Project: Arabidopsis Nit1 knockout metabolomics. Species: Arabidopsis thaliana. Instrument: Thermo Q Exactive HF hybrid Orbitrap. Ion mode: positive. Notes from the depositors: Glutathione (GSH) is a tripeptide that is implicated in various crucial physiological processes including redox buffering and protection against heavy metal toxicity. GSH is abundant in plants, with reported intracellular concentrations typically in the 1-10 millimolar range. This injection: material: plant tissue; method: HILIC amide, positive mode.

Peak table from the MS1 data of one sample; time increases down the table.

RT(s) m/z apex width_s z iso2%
202 150.058 1.7e6 9 - -
203 386.121 4.1e6 11 - -
203 432.187 3.1e6 11 - -
203 426.088 2.0e6 10 - -
203 225.066 1.7e6 6 - -
203 364.088 1.6e6 7 - -
203 95.086 7.0e6 2 - -
203 227.080 2.8e6 10 - -
204 225.089 1.5e6 4 - -
204 232.120 1.3e6 20 - -
205 100.076 7.2e6 3 - -
205 174.076 3.4e6 12 - -
205 123.081 3.2e6 7 1 -
205 119.086 3.0e6 7 1 -
205 123.117 3.0e6 5 1 -
205 147.117 2.4e6 7 - -
205 113.060 2.4e6 7 - -
205 104.071 2.3e6 2 - -
206 95.086 9.6e6 2 1 -
206 135.117 8.1e6 5 1 -
206 192.077 6.3e6 3 1 -
206 163.112 5.8e6 7 1 -
206 161.133 5.7e6 7 1 -
206 445.255 5.3e6 10 1 -
206 425.157 4.8e6 7 1 9
206 328.197 4.4e6 7 1 -
206 432.259 2.9e6 7 1 -
206 282.155 2.8e6 13 1 -
206 179.143 2.2e6 7 1 -
206 353.192 2.2e6 6 1 -
206 127.098 1.9e6 2 - -
206 409.184 1.9e6 7 1 -
206 165.128 1.8e6 7 - -
206 372.129 1.5e6 5 - -
206 151.075 1.5e6 6 - -
206 107.086 1.4e6 5 - -
206 321.145 1.3e6 13 - -
206 93.070 1.2e6 9 - -
206 149.096 7.0e6 8 1 -
206 118.065 4.0e6 9 - -
206 121.101 1.6e6 5 - -
206 174.113 1.3e6 9 - -
208 135.117 4.8e6 6 - -
208 120.045 2.4e6 8 - -
208 162.076 1.5e6 7 - -
208 118.065 4.6e6 2 - -
208 163.042 2.5e6 7 - -
208 139.058 1.8e6 8 - -
210 95.086 5.0e6 3 - -
210 192.066 3.3e6 6 1 -
210 111.055 1.8e6 24 - -
210 167.070 1.1e6 12 - -
210 175.148 1.1e6 9 1 -
211 118.065 6.4e6 5 1 -
211 268.139 4.2e6 14 1 -
211 144.045 3.3e6 6 - -
211 241.144 2.6e6 9 1 -
211 209.117 2.2e6 10 1 -
211 362.064 1.5e6 7 1 -
211 538.229 1.4e6 9 1 -
211 223.133 1.1e6 14 - -
211 598.250 4.5e6 9 1 6
211 324.108 1.6e6 7 - -
211 232.028 2.7e6 6 1 -
212 220.082 3.5e6 11 1 -
212 146.064 3.0e6 26 - -
212 209.140 1.8e6 3 1 -
212 282.061 1.2e6 5 1 -
213 249.171 1.6e6 3 1 -
214 100.076 6.8e6 6 - -
214 156.113 5.1e6 6 - -
214 118.065 3.9e6 13 - -
214 95.086 2.0e6 6 - -
215 146.064 2.9e6 3 - -
215 373.129 1.3e6 11 - -
215 135.117 1.7e6 6 - -
217 146.064 3.3e6 3 - -
217 240.087 2.5e6 6 1 -
217 187.039 1.4e6 6 - -
217 193.086 1.3e6 10 - -
217 105.070 1.2e6 13 - -
218 200.092 2.6e6 9 - -
218 302.124 1.4e6 14 - -
218 227.103 1.3e6 9 1 -
218 343.118 1.2e6 12 - -
221 291.182 1.9e6 3 1 -
221 156.113 9.6e6 7 - -
222 134.081 1.9e6 3 - -
222 92.037 1.4e6 3 - -
222 97.029 1.4e6 9 - -
222 228.086 1.3e6 9 1 -
222 127.039 1.2e6 19 - -
222 405.232 4.9e6 17 - -
222 333.118 4.5e6 8 - -
222 160.061 3.0e6 8 - -
222 369.118 2.7e6 18 1 -
222 210.157 2.3e6 12 - -
222 427.173 1.8e6 6 1 -
222 212.103 1.3e6 4 - -
222 111.044 1.1e6 17 - -
222 170.057 1.1e6 8 - -
222 393.059 1.1e6 10 - -
225 151.075 7.8e6 8 1 -
225 109.065 4.8e6 8 1 -
225 139.915 4.5e6 12 - -
225 420.223 2.5e6 7 1 -
225 139.039 2.4e6 8 - -
225 176.092 2.4e6 7 1 -
225 147.065 2.4e6 14 - -
225 114.055 2.0e6 9 - -
225 109.101 1.5e6 9 - -
225 158.081 1.3e6 7 - -
225 284.113 1.1e6 8 - -
225 146.064 3.7e6 9 - -
225 318.301 1.5e6 3 1 -
225 84.045 1.2e6 34 - -
226 348.166 1.1e6 9 - -
226 362.181 1.1e6 6 - -
227 298.056 3.4e6 4 1 -
227 280.045 1.4e6 4 - -
227 431.239 1.1e6 8 1 -
227 184.061 5.3e6 4 1 -
227 120.045 2.6e6 5 1 -
227 118.065 2.5e6 3 - -
227 233.059 1.4e6 6 - -
227 254.102 1.1e6 2 - -
228 85.065 2.5e6 5 - -
228 133.065 1.1e6 3 - -
228 229.144 8.1e6 2 - -
228 328.143 7.3e6 1 - -
228 194.048 3.5e6 1 - -
228 213.149 3.2e6 2 - -
228 138.019 3.1e6 2 - -
228 571.473 2.0e6 2 - -
228 267.100 1.9e6 2 - -
228 162.058 1.8e6 2 - -
228 238.086 1.7e6 1 - -
228 264.127 1.7e6 1 1 -
228 760.512 1.7e6 2 1 -
228 277.111 1.6e6 1 - -
228 263.095 1.6e6 2 - -
228 240.087 1.5e6 2 - -
228 193.122 1.5e6 2 - -
228 227.128 1.4e6 2 - -
228 573.488 1.4e6 2 - -
228 185.117 1.2e6 1 - -
229 762.528 1.1e6 2 - -
229 406.208 6.3e6 30 1 -
229 282.155 4.5e6 12 1 -
229 282.098 4.4e6 10 1 -
229 199.097 2.5e6 14 1 -
229 124.039 2.5e6 2 - -
229 154.050 2.0e6 23 - -
229 432.259 2.0e6 8 1 -
229 558.191 1.9e6 2 1 -
229 310.150 1.7e6 15 - -
229 181.086 1.2e6 11 - -
230 146.064 4.1e6 20 - -
230 361.150 1.4e6 7 - -
230 88.076 2.9e6 35 - -
230 92.037 1.3e6 3 - -
231 197.173 2.2e6 186 - -
231 230.103 1.7e6 7 1 -
232 100.076 9.2e6 14 - -
233 174.113 1.5e6 13 - -
233 124.040 6.0e6 8 1 -
233 353.192 2.6e6 9 1 -
233 358.150 1.1e6 11 1 -
234 409.184 3.7e6 9 1 -
234 425.158 2.6e6 9 - -
234 369.191 2.0e6 9 1 -
234 85.065 2.3e6 4 1 -
234 257.150 1.5e6 10 1 -
235 158.027 3.8e6 7 - -
236 88.076 3.2e6 8 - -
236 85.065 1.7e6 4 - -
238 100.076 8.8e6 2 - -
239 130.050 1.8e6 6 - -
239 113.060 1.1e6 17 - -
240 104.107 2.9e6 4 - -
241 131.049 7.2e6 3 - -
241 118.065 2.7e6 13 - -
243 162.055 8.6e6 9 1 -
243 131.049 8.3e6 5 - -
243 381.095 4.3e6 8 1 6
243 365.121 3.4e6 8 1 -
243 104.107 3.4e6 1 - -
243 103.054 2.7e6 6 1 -
243 272.113 1.1e6 9 1 -
243 118.065 3.0e6 5 - -
246 411.106 6.3e6 7 1 6
246 395.132 4.2e6 7 1 4
246 323.164 2.5e6 10 - -
246 103.054 2.1e6 2 - -
246 148.061 2.0e6 7 1 -
246 192.066 1.3e6 14 - -
246 427.137 1.3e6 11 1 -
246 411.163 1.2e6 15 1 -
247 314.181 3.3e6 16 - -
247 88.076 3.2e6 2 - -
